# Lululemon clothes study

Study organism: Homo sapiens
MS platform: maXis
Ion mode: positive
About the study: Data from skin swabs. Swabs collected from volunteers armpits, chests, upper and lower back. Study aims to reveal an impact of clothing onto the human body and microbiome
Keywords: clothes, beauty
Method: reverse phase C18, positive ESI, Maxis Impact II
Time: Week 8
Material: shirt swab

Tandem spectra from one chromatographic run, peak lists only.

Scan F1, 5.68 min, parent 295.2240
m/e,RA
109.0477,21
111.1183,20
135.1157,20
148.1183,21
177.1642,19
187.0803,24
212.1024,21
219.1999,26
221.1147,26
233.2676,26
244.1062,30
246.0703,19
250.1640,21
258.1549,21
265.1159,22
268.0292,23
293.2058,20
295.2210,100

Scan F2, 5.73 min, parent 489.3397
m/e,RA
93.0700,24
135.0989,28
137.1342,22
145.0436,24
189.1170,22
295.3133,25
344.7025,23
364.7179,23
388.2002,33
435.3200,22
451.3243,26
469.3202,35
471.2793,22
482.1992,24
486.2967,25
487.3015,32
487.3401,34
489.3362,100

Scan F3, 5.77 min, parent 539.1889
m/e,RA
102.0555,5
161.0959,6
163.0811,5
175.1424,6
189.1235,5
193.1271,5
209.0452,6
213.1277,9
252.1399,6
263.1419,5
296.2293,5
345.2406,6
402.2047,8
438.2440,6
523.3174,7
537.3034,14
537.3476,7
539.1882,100

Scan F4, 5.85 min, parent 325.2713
m/e,RA
97.0642,75
133.0632,91
149.1330,94
165.0731,84
173.1317,66
174.1341,88
191.1084,88
195.0127,78
205.0388,81
207.1029,78
261.1777,81
265.2486,72
293.2167,100
305.1379,88
307.2287,100
307.2636,75
309.2671,75
314.2214,84

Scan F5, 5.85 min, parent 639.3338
m/e,RA
101.0599,25
107.0871,21
166.1366,20
169.0785,23
190.1076,21
239.1746,20
252.0889,20
267.2070,21
269.1517,23
273.1886,21
284.2159,24
294.1757,28
311.1875,21
337.1027,37
407.1676,20
453.2473,20
637.3672,31
639.3431,100

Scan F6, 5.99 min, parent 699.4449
m/e,RA
149.0919,9
173.0638,8
191.1087,8
225.1636,9
227.0471,8
325.1601,8
359.2447,9
399.1988,8
431.2431,9
455.2400,8
511.3328,25
629.3775,8
636.3663,9
643.3281,8
663.4195,8
695.4980,8
697.4179,17
699.4475,100

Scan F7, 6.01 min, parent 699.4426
m/e,RA
125.0953,10
187.1040,8
227.1235,8
237.8121,9
277.2092,10
324.1441,8
346.6660,8
399.2459,16
413.2743,9
419.2620,8
481.3091,10
553.0165,11
659.3621,8
679.3592,9
681.4691,9
683.8499,8
697.4081,25
699.4434,100

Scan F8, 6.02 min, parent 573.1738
m/e,RA
141.0713,6
215.1822,6
247.1306,7
253.1211,6
287.1279,6
293.2171,5
305.1635,6
313.1320,7
365.1334,8
382.0973,5
385.1984,5
411.2249,5
411.4147,5
453.1476,6
454.3099,5
556.3099,6
571.3202,10
573.1742,100

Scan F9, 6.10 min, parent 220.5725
m/e,RA
93.0722,23
105.0333,100
105.0627,25
106.0407,27
107.0418,25
160.9882,27
163.0759,25
173.0452,24
178.1063,30
179.0036,33
197.0098,42
200.0705,29
209.0649,33
210.2184,20
214.9921,21
215.0224,64
216.0364,18
218.0749,26

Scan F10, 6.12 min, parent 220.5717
m/e,RA
104.9912,20
105.0333,100
106.0390,22
160.9787,26
163.0776,59
178.9984,23
197.0147,32
203.1865,21
209.0626,31
215.0218,42
216.0181,20
217.0291,21
219.0316,22

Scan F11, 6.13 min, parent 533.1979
m/e,RA
163.0754,52
241.0940,34
277.2123,34
295.0814,32
301.1088,32
313.0926,29
326.2520,30
331.1805,29
362.1310,100
363.1153,30
364.1905,31
381.0929,31
399.1114,42
485.2096,32
499.3085,35
503.1406,50
530.3295,32
531.3447,53

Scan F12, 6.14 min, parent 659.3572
m/e,RA
141.0900,6
149.0940,5
166.0878,5
173.0923,5
203.1185,5
281.9542,5
317.2123,7
336.2568,5
365.1346,100
366.1409,18
367.1363,12
369.3202,5
417.3164,6
435.3213,8
453.3416,7
470.2799,5
640.4488,5
657.3667,5

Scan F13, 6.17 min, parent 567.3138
m/e,RA
139.0747,30
197.0984,25
211.0738,35
213.1272,30
233.0605,25
289.2166,25
291.2338,29
317.2184,25
333.3149,27
365.1362,36
379.2045,38
393.2123,50
549.3788,33
563.5990,33
564.3183,59
565.2833,31
565.3688,28
567.3104,100

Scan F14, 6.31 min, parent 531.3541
m/e,RA
125.0963,43
127.1131,41
189.1115,56
201.1512,37
227.1298,41
245.1395,37
245.1781,28
247.1434,28
343.2437,41
351.1792,28
370.2364,29
371.2463,68
387.2346,51
413.2348,37
498.4026,31
513.3452,37
514.3591,33
531.3578,100

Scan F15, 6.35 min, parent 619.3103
m/e,RA
95.0480,8
131.0835,7
165.1601,7
171.1016,8
181.0900,8
275.1606,8
297.1789,7
298.1685,7
319.2206,9
365.2289,12
431.2776,8
499.3598,11
540.3655,12
568.3892,8
600.3900,8
617.3725,22
617.4449,10
619.3110,100

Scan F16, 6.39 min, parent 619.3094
m/e,RA
125.0908,18
155.0862,18
200.1575,18
265.1089,18
309.2072,19
317.1934,19
319.2223,32
320.2263,19
321.1247,20
400.2608,26
435.2670,32
499.3580,24
503.3436,18
605.3879,21
617.3118,22
617.3688,22
617.4303,32
619.3101,100

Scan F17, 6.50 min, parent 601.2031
m/e,RA
115.1149,9
133.0832,8
147.0828,9
163.0759,12
177.1112,10
233.0784,23
236.1019,8
249.1436,9
290.1425,8
306.1514,9
381.0934,15
382.1035,9
399.2345,8
415.2487,10
515.3223,8
598.3575,8
598.7925,10
601.2090,100

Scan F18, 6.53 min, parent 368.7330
m/e,RA
84.9520,63
107.0871,88
115.0784,51
135.1155,90
157.1217,55
173.0216,65
187.0311,55
191.0662,69
203.1071,100
232.1278,80
243.1734,76
247.0708,65
339.1923,61
347.1714,63
347.1974,55
349.1994,63
367.1895,53
368.7320,61

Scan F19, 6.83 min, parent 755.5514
m/e,RA
99.0808,39
101.0953,31
115.0767,13
117.0901,24
157.1217,100
158.1297,9
175.1299,16
215.1645,56
216.1601,15
235.1815,8
247.0521,7
273.2072,18
291.2141,14
331.2448,9
350.2585,7
389.2825,8
752.5236,13
755.5502,13

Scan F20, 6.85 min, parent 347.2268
m/e,RA
109.1036,12
181.1247,12
202.1064,10
203.1152,11
228.1372,12
232.1289,25
234.1562,11
239.1682,10
249.0941,25
289.1047,15
289.1367,12
289.1691,12
290.1350,12
291.1366,13
307.1447,10
329.2567,12
329.8770,11
347.2266,100

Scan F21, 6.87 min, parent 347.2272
m/e,RA
113.0600,22
173.0451,19
191.0603,29
203.1119,16
209.0669,17
229.0827,16
231.0900,25
232.1310,26
247.1176,21
249.1033,16
261.1614,22
289.6875,14
305.1238,16
313.1349,16
318.2088,22
333.3040,15
335.2301,14
347.2254,100

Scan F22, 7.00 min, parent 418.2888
m/e,RA
81.0311,18
81.0674,17
99.0804,30
115.0749,67
117.0907,100
148.8191,17
157.1205,57
175.1318,54
177.1159,18
193.1446,18
206.1377,22
215.1658,31
233.1753,22
234.1849,32
251.1804,19
291.2224,27
295.1801,28
370.2730,20

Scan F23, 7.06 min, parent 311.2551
m/e,RA
98.0970,12
137.1276,10
139.1100,7
157.0643,14
174.9866,9
176.9626,13
183.0462,7
187.1537,9
204.0846,13
218.8785,11
242.8816,6
255.8719,14
269.2465,11
277.8794,9
302.1119,8
309.1375,10
311.2537,100

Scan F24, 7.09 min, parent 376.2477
m/e,RA
160.9642,19
174.0842,29
174.1577,19
180.0865,22
203.1136,37
214.1548,33
223.1268,24
231.0882,35
247.0834,20
249.0956,30
289.1292,36
290.1760,20
307.1435,24
318.7101,27
347.1793,33
347.2252,48
348.1759,29
376.2488,100

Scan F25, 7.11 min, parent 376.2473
m/e,RA
115.1107,8
153.0571,9
191.0592,15
203.1180,16
222.1376,9
224.0801,9
231.0809,9
232.1304,13
252.1525,11
261.1555,10
271.1193,11
289.1326,16
295.2614,16
303.1656,9
307.1438,9
347.1711,16
374.2011,9
376.2494,100

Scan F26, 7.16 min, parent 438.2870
m/e,RA
87.0461,10
88.8746,9
89.0596,15
89.0756,11
121.0764,10
133.0843,15
177.1136,19
188.1057,10
201.1674,10
215.1261,9
221.1373,10
285.2741,12
329.1739,21
329.6826,16
375.3297,10
406.3076,10
427.8080,10
438.2836,100

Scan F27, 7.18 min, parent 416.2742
m/e,RA
85.1016,15
89.0606,12
97.0660,11
115.1317,10
123.0456,10
133.0840,24
140.1500,12
141.1703,14
177.1082,13
191.1357,10
257.1475,11
272.2642,10
285.2809,10
311.2115,14
333.1948,10
394.2158,10
414.3254,20
416.2776,100

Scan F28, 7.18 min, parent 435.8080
m/e,RA
89.0610,93
97.0700,57
111.0803,56
115.0847,61
117.0888,56
133.0845,100
171.1196,57
191.1275,59
207.1198,63
254.1417,76
277.0918,65
288.1539,56
295.1052,56
329.1864,56
330.1953,61
333.1584,57
371.2359,61
419.2288,56

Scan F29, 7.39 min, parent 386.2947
m/e,RA
99.0776,21
115.0715,23
115.1110,39
115.1509,24
117.0887,96
137.1018,22
173.1173,35
173.1521,34
175.1335,100
176.1394,36
225.1419,22
233.1725,49
274.1765,24
291.2179,25
307.2491,21
352.3169,23
364.9657,20
384.2323,22

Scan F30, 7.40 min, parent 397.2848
m/e,RA
81.0309,30
99.0835,21
101.0916,21
107.0665,38
115.1100,48
116.1097,20
117.0914,44
118.0929,28
159.1373,21
173.1104,22
173.1508,56
174.2021,21
175.1328,100
231.2245,19
233.1760,36
234.1730,46
243.1730,19
311.2281,19
